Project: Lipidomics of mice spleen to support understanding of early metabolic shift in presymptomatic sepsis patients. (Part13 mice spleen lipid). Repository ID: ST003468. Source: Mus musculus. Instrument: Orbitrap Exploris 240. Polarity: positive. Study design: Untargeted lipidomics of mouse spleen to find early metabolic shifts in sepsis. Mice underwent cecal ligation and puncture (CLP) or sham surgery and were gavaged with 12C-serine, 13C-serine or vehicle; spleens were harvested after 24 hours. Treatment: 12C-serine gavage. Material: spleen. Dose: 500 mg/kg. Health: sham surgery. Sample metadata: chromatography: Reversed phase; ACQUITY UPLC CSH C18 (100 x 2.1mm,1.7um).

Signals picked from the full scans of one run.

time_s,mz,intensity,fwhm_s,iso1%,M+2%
867,528.411,2.7e5,33,-,-
867,344.228,2.3e5,10,-,-
867,1086.303,2.3e5,4,-,-
867,487.393,2.1e5,9,-,-
867,1084.305,2.1e5,5,-,-
867,278.893,2.0e5,48,-,-
867,1471.453,1.8e5,3,-,-
867,543.340,1.8e5,25,-,-
868,1382.291,1.7e6,25,127,-
868,1369.165,1.3e6,3,114,83
868,1409.409,1.3e6,4,-,-
868,1369.604,1.2e6,4,116,78
868,1369.560,9.7e5,4,77,-
868,1389.306,9.5e5,4,127,-
868,1368.165,9.0e5,3,-,-
868,1368.603,9.0e5,4,-,-
868,1395.398,8.5e5,3,-,-
868,1127.393,5.3e5,3,82,70
868,203.086,5.1e5,5,-,-
868,355.070,4.1e5,4,-,-
868,1336.346,4.1e5,3,-,-
868,1126.390,3.7e5,3,-,-
868,1369.665,3.6e5,4,-,-
868,1113.341,3.5e5,3,-,-
868,759.227,3.1e5,5,-,-
868,1439.460,3.0e5,3,-,-
868,220.935,2.9e5,6,-,-
868,1383.397,2.8e5,3,96,70
868,274.274,2.8e5,37,-,-
868,285.010,2.5e5,3,-,-
868,394.353,2.4e5,9,-,-
868,223.064,2.3e5,20,-,-
868,533.280,2.3e5,14,-,-
868,342.602,2.2e5,3,-,-
868,297.082,2.2e5,11,-,-
868,789.575,2.1e5,7,51,-
868,342.353,2.0e5,3,-,-
868,331.248,1.9e5,13,-,-
868,520.333,1.8e5,20,-,-
868,1333.344,4.7e5,3,114,-
868,1479.243,4.6e5,26,79,-
868,1100.213,2.6e5,7,93,92
868,268.978,2.4e5,3,-,-
868,778.915,2.4e5,7,-,-
868,810.602,2.2e5,7,76,-
868,558.422,2.0e5,42,-,-
868,702.213,1.7e5,6,-,-
868,584.473,1.7e5,68,-,-
868,788.479,1.7e5,14,-,-
869,569.434,2.4e5,13,-,-
869,614.484,2.1e5,406,-,-
869,701.192,1.8e5,7,-,-
870,829.716,3.1e5,6,-,-
871,830.700,2.6e5,8,69,-
872,1041.247,3.8e5,3,99,50
872,1040.245,3.3e5,4,-,-
872,1234.364,2.9e5,3,83,90
872,1308.300,2.7e5,18,-,-
872,804.684,1.7e5,6,77,-
873,592.676,1.4e6,4,48,10
873,1297.284,2.3e5,14,-,-
874,962.322,5.2e5,3,85,77
874,650.645,1.9e6,4,50,11
874,1322.323,1.6e6,18,126,-
874,672.627,8.3e5,4,47,-
874,723.734,4.0e5,4,47,-
874,524.458,2.1e5,4,-,-
875,844.277,3.1e5,3,84,60
875,891.320,1.6e6,3,66,34
875,890.319,1.5e6,3,-,-
875,1229.400,6.9e5,4,-,-
875,269.226,3.5e5,4,-,-
875,624.629,3.1e5,4,50,-
875,1430.377,2.5e5,3,68,-
875,1215.383,2.5e5,4,-,-
875,781.580,2.2e5,5,-,-
875,587.366,1.8e5,7,-,-
876,1230.404,1.1e6,3,119,91
876,1216.402,9.9e5,3,103,105
876,203.086,3.8e5,4,-,-
876,1354.334,2.3e5,5,86,-
876,646.611,1.8e5,3,-,-
877,832.279,4.0e5,3,-,-
877,833.280,3.7e5,3,81,46
877,1204.314,1.4e6,3,107,-
877,1262.362,1.3e6,4,93,90
877,1131.333,4.0e5,3,84,58
877,1260.377,4.0e5,3,121,-
877,1130.332,3.5e5,4,-,-
877,662.645,2.6e5,4,-,-
877,1248.339,2.4e5,4,89,88
879,1085.348,3.0e5,3,85,48
879,1084.346,2.3e5,3,-,-
879,826.713,1.9e5,4,-,-
880,636.629,1.9e6,4,48,-
880,658.611,1.4e6,4,58,14
880,1057.277,8.5e5,4,106,62
880,1056.276,7.8e5,4,-,-
880,709.718,6.0e5,4,64,-
880,618.619,5.5e5,4,56,-
880,674.585,2.1e5,3,-,-
880,628.195,1.7e5,13,-,-
881,1484.437,1.9e6,4,121,-
881,1443.166,8.4e5,3,132,83
881,1464.329,8.2e5,3,128,108
881,1444.639,8.1e5,3,-,-
881,1443.219,6.8e5,3,127,-
881,1442.166,5.8e5,3,-,-
881,1463.327,5.2e5,4,-,-
881,1446.209,5.2e5,3,-,-
881,1446.637,4.8e5,3,-,-
881,1469.423,3.9e5,4,-,-
881,1410.360,3.3e5,3,58,-
881,1444.096,3.3e5,3,-,-
881,1428.376,3.0e5,3,101,98
881,1407.364,3.0e5,3,116,74
881,1444.706,2.5e5,3,-,-
881,359.029,2.4e5,3,-,-
881,426.343,2.2e5,13,-,-
881,740.222,2.1e5,5,-,-
881,355.070,1.9e5,5,-,-
881,660.489,1.8e5,34,-,-
881,744.453,1.8e5,31,-,-
881,733.547,1.7e5,5,-,-
881,846.695,7.8e5,5,50,23
881,1483.427,6.0e5,5,-,-
881,299.062,2.8e5,4,-,-
881,1387.289,2.8e5,4,-,-
881,473.377,2.3e5,5,-,-
882,1416.277,6.8e5,18,133,-
882,759.567,2.0e5,5,-,-
883,896.712,2.4e5,3,57,-
883,872.710,4.4e5,9,58,-
885,966.263,6.1e5,4,96,109
885,1356.315,4.8e5,33,119,-
885,997.311,3.3e5,3,86,53
885,996.310,2.9e5,3,-,-
885,1200.410,2.8e5,3,115,104
885,1412.374,2.6e5,16,134,-
885,1186.378,2.2e5,3,81,-
885,1008.364,2.1e6,3,84,88
886,846.293,4.6e5,3,76,58
886,1472.336,4.0e5,7,140,-
887,607.566,1.8e6,4,45,9
887,684.651,1.6e6,3,44,12
887,670.635,1.3e6,3,49,-
887,341.305,9.6e5,4,20,-
887,698.666,6.6e5,3,41,-
887,715.546,6.5e5,4,44,-
887,625.577,5.2e5,4,47,-
887,1288.103,4.4e5,3,84,47
887,709.527,3.3e5,3,-,-
887,732.539,2.6e5,4,52,-
887,777.517,2.2e5,3,-,-
887,668.619,1.8e5,4,47,-
887,1041.246,1.7e5,5,-,-
887,705.517,2.9e5,5,-,-
887,1309.387,1.8e5,4,121,58
890,1207.293,2.1e6,5,112,-
890,1211.292,5.4e5,5,43,15
890,688.640,4.0e5,4,56,-
891,1370.183,1.4e6,4,76,52
891,1305.423,1.1e6,3,81,50
891,1368.183,9.3e5,4,113,-
891,1304.423,7.9e5,3,-,-
891,1290.418,7.5e5,3,102,-
891,1303.420,5.2e5,3,-,-
891,1424.246,5.0e5,4,137,-
891,634.650,3.9e5,4,54,-
891,1159.183,3.8e5,3,84,109
891,1249.235,3.6e5,3,101,-
891,908.791,3.2e5,5,35,-
891,1328.319,2.8e5,6,47,-
891,1263.586,2.5e5,3,105,-
891,1234.320,1.8e5,5,85,98
891,1289.407,1.8e5,3,-,-
891,898.726,1.7e5,6,70,-
891,802.389,3.6e5,3,45,-
891,707.739,3.1e5,3,38,-
891,1310.303,2.6e5,5,71,34
891,1296.283,2.4e5,10,-,-
891,830.662,1.8e5,5,-,-
891,1294.283,1.7e5,6,98,-
892,1458.231,1.3e6,11,-,-
893,1204.347,2.0e5,3,100,-
893,1278.333,6.8e5,4,123,-
893,1036.341,4.0e5,3,87,78
893,1334.397,2.2e5,3,129,-
893,798.640,1.8e5,9,68,-
894,684.614,3.9e5,17,47,-
894,1416.374,1.9e5,19,-,-
895,723.734,1.4e6,4,54,13
895,632.634,1.3e6,4,41,-
895,688.601,4.3e5,4,45,-
895,709.719,2.8e5,5,53,-
895,964.338,9.7e5,3,86,82
895,1159.362,1.8e5,4,101,-
896,828.650,2.2e5,3,55,-
896,918.298,2.1e5,3,64,64
897,738.550,1.2e6,23,42,18
